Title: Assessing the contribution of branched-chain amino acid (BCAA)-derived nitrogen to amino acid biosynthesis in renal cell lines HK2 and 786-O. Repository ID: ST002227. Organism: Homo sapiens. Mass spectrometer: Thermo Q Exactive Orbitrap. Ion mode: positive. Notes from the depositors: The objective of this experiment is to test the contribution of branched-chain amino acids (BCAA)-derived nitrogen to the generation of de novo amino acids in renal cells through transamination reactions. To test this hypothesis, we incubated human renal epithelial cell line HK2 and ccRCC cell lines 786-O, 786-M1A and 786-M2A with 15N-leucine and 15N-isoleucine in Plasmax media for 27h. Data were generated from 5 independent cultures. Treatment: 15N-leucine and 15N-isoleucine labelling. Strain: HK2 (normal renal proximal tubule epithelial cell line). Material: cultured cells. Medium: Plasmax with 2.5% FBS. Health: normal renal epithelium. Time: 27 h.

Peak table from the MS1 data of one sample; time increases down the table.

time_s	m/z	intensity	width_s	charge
679	147.162	2.2e5	21	-
679	570.455	1.2e5	10	-
680	129.138	4.2e5	38	-
680	336.139	2.7e5	9	-
680	268.029	2.7e5	15	-
681	173.021	3.1e5	10	-
681	255.064	2.0e5	14	-
681	223.095	1.9e5	19	-
681	329.014	1.1e5	19	-
681	302.004	1.0e5	13	-
683	98.984	1.3e6	13	-
683	366.023	1.6e5	25	-
683	184.033	1.2e5	23	-
684	234.917	1.9e5	6	-
685	228.268	1.5e5	9	-
685	115.075	1.5e5	4	-
686	311.199	1.9e5	18	-
686	160.180	1.5e5	11	-
686	100.115	1.3e5	16	-
688	610.230	2.5e5	14	1
688	112.112	1.8e5	6	-
688	241.030	1.7e5	14	-
688	202.921	1.6e5	9	-
688	141.138	1.4e5	15	-
688	432.067	1.2e5	40	-
688	100.122	1.1e5	8	-
688	215.125	1.1e5	9	-
688	234.041	1.1e5	11	-
688	100.102	1.1e5	9	-
688	128.143	1.1e5	23	-
688	234.112	1.0e5	11	-
689	128.953	6.0e5	29	-
689	170.128	1.3e5	20	-
689	210.169	1.2e5	18	-
690	310.234	3.2e5	10	-
690	309.202	2.9e5	13	-
690	260.052	2.8e5	13	-
690	205.081	1.8e5	14	-
690	159.065	1.6e5	6	-
690	350.986	1.5e5	9	-
690	334.000	1.3e5	8	-
690	246.079	1.3e5	28	-
690	335.157	1.3e5	9	-
690	254.994	1.2e5	13	-
691	275.103	8.1e5	19	1
691	244.078	7.7e5	9	-
691	193.094	5.4e5	10	-
691	298.096	4.2e5	13	-
691	245.060	3.8e5	14	-
691	378.070	2.5e5	9	-
691	178.058	1.8e5	7	-
691	144.992	1.6e5	5	-
691	280.091	1.4e5	9	-
691	320.078	1.4e5	5	-
691	167.106	1.3e5	20	-
691	348.027	1.2e5	14	-
693	184.039	2.6e5	6	-
693	405.198	1.8e5	35	-
693	301.070	1.3e5	10	-
693	221.138	1.2e5	13	-
693	236.149	1.2e5	11	-
694	348.069	4.9e5	23	-
694	112.050	4.1e5	15	-
694	431.071	3.8e5	11	-
694	122.081	2.2e5	18	-
694	87.044	1.9e5	11	-
694	137.058	1.4e5	14	-
694	348.989	1.3e5	6	-
695	89.071	3.5e5	15	-
695	402.136	1.9e5	10	-
695	652.050	1.5e5	16	-
695	129.127	1.3e5	9	-
695	199.179	1.2e5	21	-
696	184.097	1.2e6	8	-
696	98.984	9.9e5	16	-
696	138.054	7.7e5	11	-
696	250.092	3.9e5	12	-
696	444.185	1.4e5	4	-
698	184.142	7.4e5	16	-
698	184.007	6.4e5	15	-
698	422.034	5.7e5	11	-
698	270.147	4.8e5	16	-
698	212.105	4.7e5	26	-
698	427.104	2.6e5	12	-
698	144.065	2.3e5	12	-
698	473.137	1.7e5	10	-
698	452.393	1.4e5	8	-
699	625.113	1.1e6	10	1
699	423.129	8.1e5	9	-
699	184.056	4.3e5	14	-
699	325.153	2.3e5	7	-
699	656.094	2.0e5	7	-
699	483.044	1.7e5	6	-
700	340.027	1.3e6	10	-
700	213.039	1.2e6	10	-
700	263.049	9.2e5	9	-
700	630.068	7.6e5	11	1
700	445.059	7.2e5	9	-
700	405.008	5.2e5	8	-
700	343.163	5.0e5	9	-
700	445.111	4.4e5	9	-
700	195.016	4.1e5	9	-
700	136.048	4.0e5	16	-
700	291.016	2.8e5	9	-
700	315.142	2.3e5	9	-
700	133.073	2.2e5	10	-
700	634.112	1.9e5	6	-
700	168.065	1.8e5	10	-
700	215.125	1.6e5	46	-
700	235.153	1.6e5	23	-
700	168.069	1.4e5	9	-
701	114.066	1.2e6	15	-
701	417.090	5.4e5	10	-
701	312.001	4.5e5	7	-
701	194.032	3.4e5	9	-
701	215.093	2.5e5	21	-
701	313.175	2.3e5	132	-
701	455.075	2.3e5	6	-
701	467.041	1.5e5	11	-
701	347.166	1.5e5	10	-
701	165.113	1.5e5	11	-
701	252.137	1.5e5	11	-
703	193.133	1.7e5	131	-
703	275.051	1.4e5	9	-
704	537.164	1.9e5	126	-
704	332.042	1.8e5	11	-
704	257.149	1.7e5	9	-
704	228.268	1.3e5	25	-
705	237.995	4.9e5	18	-
705	417.141	4.7e5	8	-
705	112.112	1.8e5	16	-
705	425.043	1.5e5	15	-
705	312.998	1.4e5	8	-
705	97.039	1.3e5	16	-
705	156.101	1.3e5	21	-
705	144.992	1.2e5	13	-
705	495.119	1.2e5	8	-
705	218.061	1.0e5	10	-
705	178.107	9.9e4	11	-
705	489.023	9.5e4	11	-
706	445.163	8.0e5	18	-
706	615.152	4.2e5	11	1
706	183.110	3.7e5	8	-
706	86.096	3.6e5	25	-
706	234.064	2.2e5	16	-
706	292.102	2.2e5	8	-
706	125.107	1.6e5	122	-
706	129.127	1.2e5	125	-
708	324.058	5.5e5	10	-
708	122.096	2.2e5	147	-
708	104.102	2.0e5	19	-
708	251.054	2.0e5	16	-
708	299.970	1.5e5	11	-
708	198.084	1.5e5	10	-
708	259.977	1.3e5	6	-
708	133.085	1.1e5	5	-
708	277.988	9.9e4	13	-
709	129.138	4.9e5	18	-
709	147.168	3.3e5	18	-
709	274.091	2.5e5	10	-
709	252.048	2.3e5	16	-
709	234.088	1.8e5	13	-
709	158.165	1.2e5	18	-
709	139.050	1.2e5	9	-
709	103.086	1.1e5	11	-
709	218.149	1.1e5	11	-
710	234.917	1.6e5	13	-
710	128.143	1.2e5	14	-
711	128.953	9.2e5	11	-
711	98.984	7.7e5	9	-
711	309.202	4.5e5	18	-
711	203.052	4.0e5	14	-
711	244.078	2.6e5	14	-
711	122.081	2.5e5	24	-
711	104.096	2.2e5	9	-
711	203.223	2.0e5	15	-
711	104.116	1.5e5	14	-
711	160.180	1.5e5	16	-
711	104.077	1.4e5	15	-
711	380.336	1.3e5	80	-
711	570.455	1.3e5	97	-
711	237.169	1.2e5	39	-
711	162.928	1.2e5	9	-
711	168.945	1.2e5	11	-
711	228.037	1.1e5	14	-
711	182.084	1.1e5	14	-
711	274.909	1.1e5	9	-
711	155.117	1.0e5	20	-
713	104.103	3.8e5	8	-
713	202.921	2.5e5	11	-
713	268.892	1.5e5	10	-
713	137.983	1.2e5	24	-
713	203.955	1.2e5	6	-
713	446.166	1.2e5	16	-
713	92.070	1.1e5	23	-
713	364.120	1.0e5	10	-
713	136.949	9.8e4	9	-
714	142.026	8.8e5	5	-
714	193.094	2.7e5	16	-
714	405.198	1.9e5	18	-
